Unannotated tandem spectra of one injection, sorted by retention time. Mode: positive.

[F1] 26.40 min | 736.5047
736.5023(999) | 309.2797(150) | 310.2832(41) | 734.5262(9) | 734.0252(8)
69.0697(6) | 83.0855(6)

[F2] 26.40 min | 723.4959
723.4950(999) | 283.2637(55) | 309.2795(53) | 310.2829(16) | 284.2676(12)
721.5143(10) | 721.0110(5)

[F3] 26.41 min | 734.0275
309.2800(999) | 310.2834(214) | 734.0271(77) | 69.0700(38) | 83.0856(35)
95.0859(35) | 81.0699(33) | 265.2540(25) | 67.0544(25) | 311.2869(23)

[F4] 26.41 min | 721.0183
283.2643(999) | 309.2802(733) | 284.2673(244) | 719.0233(224) | 719.5167(218)
718.5200(208) | 310.2831(129) | 721.0175(122) | 95.0857(67) | 69.0697(40)
311.2859(39) | 81.0690(35) | 688.4758(32)

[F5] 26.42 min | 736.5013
736.5024(999) | 309.2796(154) | 310.2832(40) | 734.0259(9) | 734.5265(8)
69.0698(6) | 311.2861(5)

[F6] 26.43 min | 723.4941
723.4949(999) | 283.2645(62) | 309.2802(57) | 310.2835(19) | 284.2673(11)
721.5101(9) | 721.0159(7)

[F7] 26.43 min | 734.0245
309.2794(999) | 310.2830(230) | 734.0253(85) | 95.0860(40) | 69.0697(38)
81.0700(36) | 83.0853(34) | 311.2863(32) | 265.2531(25) | 97.1015(25)
67.0541(24) | 393.2098(23) | 353.3066(22)

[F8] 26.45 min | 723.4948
723.4942(999) | 283.2635(62) | 309.2793(48) | 310.2822(17) | 284.2668(15)
721.5117(9) | 721.0154(6) | 95.0854(5)

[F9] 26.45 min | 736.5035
736.5018(999) | 309.2791(121) | 310.2826(32) | 734.0254(8) | 734.5236(7)

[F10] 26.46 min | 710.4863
710.4863(999) | 309.2790(233) | 283.2643(99) | 310.2827(46) | 708.5580(40)
638.4136(38) | 708.4969(37) | 708.9656(35) | 630.4116(34) | 638.9146(34)
708.4608(32) | 311.2949(29) | 630.9136(29)

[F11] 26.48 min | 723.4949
723.4943(999) | 283.2641(67) | 309.2791(57) | 310.2823(15) | 284.2668(13)
721.5121(11) | 721.0182(7) | 95.0855(5)

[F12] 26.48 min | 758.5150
758.5153(999) | 723.4943(269) | 723.9955(228) | 724.4964(97) | 309.2796(88)
756.5344(74) | 756.0403(64) | 724.9975(33) | 310.2825(23)

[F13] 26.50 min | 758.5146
758.5148(999) | 723.4951(138) | 723.9960(112) | 309.2791(85) | 724.4958(53)
756.0391(50) | 756.5350(38) | 310.2828(21) | 725.0008(14)

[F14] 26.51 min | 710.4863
710.4856(999) | 309.2798(108) | 283.2633(88) | 708.5573(60) | 708.9610(29)
708.4653(27) | 708.4894(26) | 638.4099(23) | 638.9122(20) | 630.9099(19)
311.2947(19) | 310.2819(18) | 284.2672(17)

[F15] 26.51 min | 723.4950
723.4932(999) | 283.2633(51) | 309.2790(42) | 284.2676(15) | 310.2814(13)
721.5109(11) | 721.0139(7)

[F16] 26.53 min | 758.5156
758.5161(999) | 309.2799(91) | 723.4948(44) | 723.9977(37) | 310.2827(25)
756.0406(22) | 756.5386(22) | 724.4980(11) | 725.0002(7)

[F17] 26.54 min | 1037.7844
1037.7832(999)

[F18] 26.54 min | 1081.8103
1081.8099(999) | 1079.8452(43) | 771.5230(27) | 799.5495(25)

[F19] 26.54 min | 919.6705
919.6698(999) | 918.1079(33) | 917.6199(31) | 917.6771(30)

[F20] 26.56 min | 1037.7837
1037.7834(999) | 727.4919(20)

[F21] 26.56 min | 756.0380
309.2790(999) | 310.2827(219) | 756.0392(214) | 723.4933(101) | 723.9958(92)
83.0854(50) | 69.0695(40) | 95.0851(38) | 724.4971(36) | 81.0696(35)
311.2858(34) | 353.3051(30) | 271.1503(29) | 753.6214(21)

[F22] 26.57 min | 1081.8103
1081.8101(999) | 771.5235(31) | 1079.8424(27) | 1078.8330(21) | 799.5499(15)

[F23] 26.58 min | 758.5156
758.5159(999) | 309.2794(122) | 310.2828(32) | 756.5389(12) | 756.0392(11)
723.4961(9) | 723.9974(6) | 83.0856(6) | 69.0698(5)

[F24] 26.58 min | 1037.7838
1037.7838(999) | 727.4971(16) | 755.5281(13)

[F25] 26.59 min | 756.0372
309.2792(999) | 310.2827(213) | 756.0368(149) | 69.0697(48) | 723.4935(38)
83.0856(36) | 81.0700(35) | 95.0858(35) | 723.9943(31) | 311.2853(26)
67.0541(23) | 97.1010(22) | 271.1518(22)

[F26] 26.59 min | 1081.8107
1081.8097(999) | 799.5519(33) | 771.5227(28) | 772.5259(15) | 1079.8427(13)

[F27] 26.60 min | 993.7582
993.7579(999)

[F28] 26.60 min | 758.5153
758.5146(999) | 309.2791(116) | 310.2824(32) | 756.5393(13) | 756.0366(10)
723.4927(5) | 311.2855(5)

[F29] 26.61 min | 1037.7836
1037.7820(999) | 755.5297(10)

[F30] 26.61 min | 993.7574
993.7564(999)

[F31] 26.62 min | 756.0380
309.2790(999) | 310.2824(207) | 756.0382(114) | 83.0853(36) | 69.0696(35)
95.0852(33) | 311.2873(29) | 81.0697(28) | 97.1012(28) | 353.3055(25)
723.4930(22) | 271.1512(22) | 135.1174(21) | 67.0539(20)

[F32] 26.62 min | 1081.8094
1081.8087(999) | 799.5540(23) | 771.5241(23) | 800.5577(14) | 772.5248(13)

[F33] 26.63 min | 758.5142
758.5147(999) | 309.2793(117) | 310.2824(33) | 756.5382(12) | 756.0380(10)
69.0698(7)

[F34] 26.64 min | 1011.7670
1011.7669(999) | 1009.7521(54) | 729.5120(10) | 758.5114(8)

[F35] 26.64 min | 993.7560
993.7563(999) | 758.5164(12)

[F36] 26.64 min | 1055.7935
1055.7927(999) | 1053.7764(50) | 773.5369(22) | 771.5240(21) | 774.5385(12)
772.5240(12)

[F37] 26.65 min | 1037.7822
1037.7825(999) | 727.4975(11) | 755.5255(10)

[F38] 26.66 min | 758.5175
758.5179(999) | 309.2805(132) | 310.2840(32) | 756.0397(13) | 756.5445(13)
69.0700(5)

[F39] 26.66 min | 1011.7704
1011.7689(999) | 1009.7528(29) | 727.4996(10) | 729.5119(9)

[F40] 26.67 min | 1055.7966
1055.7947(999) | 1053.7786(29) | 771.5231(25) | 773.5394(23) | 774.5433(10)
772.5260(10) | 845.5582(7)

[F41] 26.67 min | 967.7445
967.7432(999) | 965.7260(44)

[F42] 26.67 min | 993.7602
993.7582(999) | 759.0238(10) | 758.5204(9)

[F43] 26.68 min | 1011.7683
1011.7707(999) | 1009.7538(22) | 729.5132(17) | 727.4976(14) | 801.5324(6)
312.3010(5)

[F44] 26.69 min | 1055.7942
1055.7959(999) | 1053.7751(24) | 773.5406(22) | 771.5245(18) | 772.5273(8)
774.5470(8) | 489.2681(6)

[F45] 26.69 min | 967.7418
967.7444(999) | 965.7272(32) | 685.4874(7)

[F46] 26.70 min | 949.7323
949.7333(999)

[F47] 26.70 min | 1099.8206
1099.8223(999) | 1097.8037(48) | 817.5660(41) | 815.5501(33) | 816.5545(20)
818.5695(17)

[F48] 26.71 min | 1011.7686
1011.7699(999) | 1009.7521(14) | 727.4998(12) | 729.5139(11) | 311.2943(5)

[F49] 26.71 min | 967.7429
967.7435(999) | 965.7275(22) | 683.4708(6) | 685.4877(5)

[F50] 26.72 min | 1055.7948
1055.7950(999) | 773.5380(24) | 771.5225(23) | 1053.7765(14) | 772.5256(10)
774.5427(10)

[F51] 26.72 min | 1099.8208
1099.8220(999) | 817.5660(31) | 815.5510(31) | 1097.8010(25) | 818.5676(13)
816.5540(11)

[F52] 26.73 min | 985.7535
985.7534(999) | 983.7187(38) | 309.2795(37) | 337.3111(32)

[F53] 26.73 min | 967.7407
967.7413(999) | 965.7225(15) | 685.4874(6) | 683.4693(6)

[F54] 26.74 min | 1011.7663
1011.7683(999) | 1009.7522(13) | 729.5124(13) | 727.4949(11) | 728.4982(5)
801.5317(5)

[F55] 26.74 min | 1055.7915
1055.7943(999) | 773.5386(25) | 771.5231(18) | 1053.7788(17) | 774.5409(8)
772.5261(8) | 845.5582(7)

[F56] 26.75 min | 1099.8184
1099.8204(999) | 815.5493(32) | 817.5645(28) | 1097.8042(20) | 818.5682(15)
816.5531(15)

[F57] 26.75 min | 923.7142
923.7158(999) | 921.6965(40) | 922.1250(14) | 921.6165(13)

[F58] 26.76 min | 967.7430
967.7416(999) | 965.7260(16)

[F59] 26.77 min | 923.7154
923.7155(999) | 921.6983(30) | 921.6174(14) | 922.1210(11)

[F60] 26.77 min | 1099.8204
1099.8204(999) | 817.5612(39) | 815.5494(36) | 1097.8025(19) | 816.5527(18)
818.5685(18) | 903.6052(8) | 889.5900(8) | 311.2948(7)

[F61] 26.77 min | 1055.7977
1055.7935(999) | 773.5391(30) | 771.5231(22) | 1053.7786(14) | 774.5390(11)
772.5272(10) | 845.5587(8)

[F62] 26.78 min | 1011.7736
1011.7664(999) | 1009.7498(17) | 729.5094(11) | 727.4966(10) | 730.5144(5)
312.2962(5)

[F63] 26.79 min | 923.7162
923.7161(999) | 921.6981(19) | 639.4433(6) | 921.6201(5)

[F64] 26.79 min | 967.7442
967.7413(999) | 965.7276(16) | 685.4883(6)

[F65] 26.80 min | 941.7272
941.7257(999) | 309.2793(33) | 337.3098(16) | 939.7006(13)

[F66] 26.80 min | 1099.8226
1099.8202(999) | 817.5656(33) | 815.5490(32) | 1097.8025(20) | 818.5665(15)
816.5546(11)

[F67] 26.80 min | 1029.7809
1029.7772(999) | 1027.7419(21) | 745.5067(19) | 773.5391(17)

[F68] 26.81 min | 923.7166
923.7162(999) | 921.6968(17) | 641.4625(5)

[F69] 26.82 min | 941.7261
941.7264(999) | 337.3121(18) | 309.2798(18) | 939.6863(16)

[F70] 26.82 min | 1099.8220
1099.8212(999) | 817.5665(34) | 815.5483(34) | 818.5703(15) | 1097.8015(14)
816.5490(10)

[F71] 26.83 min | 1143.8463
1143.8458(999) | 859.5734(50) | 861.5922(43) | 1141.8279(20)

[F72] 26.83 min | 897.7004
897.6994(999)

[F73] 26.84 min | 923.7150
923.7152(999) | 921.6967(14) | 922.1238(7) | 641.4579(6)

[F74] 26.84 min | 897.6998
897.6998(999) | 309.2794(20)

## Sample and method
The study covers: Alphaproteobacteria, Gammaproteobacteria, Epsilonproteobacteria, Rubrobacteridae
Instrument: maXis
Sample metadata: material: bacterial cells; method: C18 reversed phase, positive ESI, maXis QToF; extract: acetone extract of biomass
Data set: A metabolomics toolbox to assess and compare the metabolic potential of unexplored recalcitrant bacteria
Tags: recalcitrant bacteria, marine bacteria, soil bacteria, novel bacteria species
